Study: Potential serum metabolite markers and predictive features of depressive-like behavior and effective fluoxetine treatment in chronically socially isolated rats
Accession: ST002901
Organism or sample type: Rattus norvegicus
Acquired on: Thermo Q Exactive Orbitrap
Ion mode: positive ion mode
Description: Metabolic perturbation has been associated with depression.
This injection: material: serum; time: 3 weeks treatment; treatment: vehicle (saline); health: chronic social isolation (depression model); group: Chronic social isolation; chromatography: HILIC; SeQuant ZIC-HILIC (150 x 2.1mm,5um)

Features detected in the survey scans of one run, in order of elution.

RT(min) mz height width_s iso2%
26.99 235.0894 2.5e4 115 -
27.04 84.0573 5.4e5 30 -
27.10 74.0600 1.9e5 132 -
27.15 83.0575 6.5e5 13 -
27.15 81.0424 7.3e4 64 -
27.15 100.0721 4.2e4 87 -
27.15 133.0632 3.1e4 30 -
27.15 95.0562 2.7e4 151 -
27.21 74.0964 1.1e6 13 -
27.21 118.0861 1.0e6 67 -
27.21 60.0446 4.9e5 17 -
27.21 130.1589 3.8e5 57 -
27.21 108.0680 3.5e5 157 -
27.21 141.1133 1.8e5 84 -
27.21 165.9252 3.0e4 104 -
27.21 254.0935 2.1e4 30 -
27.27 66.0339 1.3e5 294 -
27.27 81.0471 5.9e4 91 -
27.27 106.0524 5.9e4 147 -
27.27 103.9551 4.2e4 388 -
27.27 223.1063 2.3e4 128 -
27.32 83.0804 5.8e4 61 -
27.32 238.1036 4.0e4 34 -
27.49 83.0409 5.7e4 24 -
27.55 72.0808 1.4e5 37 -
27.55 83.0717 4.4e4 10 -
27.60 74.0964 8.7e5 27 -
27.60 61.0286 6.5e4 115 -
27.60 81.0479 3.6e4 47 -
27.66 84.0574 5.5e5 17 -
27.66 64.0160 4.3e5 17 -
27.72 61.0399 7.5e5 20 -
27.77 83.0515 9.0e4 27 -
27.77 141.9579 4.2e4 64 -
27.83 60.0558 1.5e5 48 -
27.83 83.0812 5.6e4 34 -
27.88 61.0398 1.0e6 17 -
27.88 83.0401 8.7e4 68 -
27.88 68.0496 2.2e4 205 -
27.94 118.0861 1.1e6 20 -
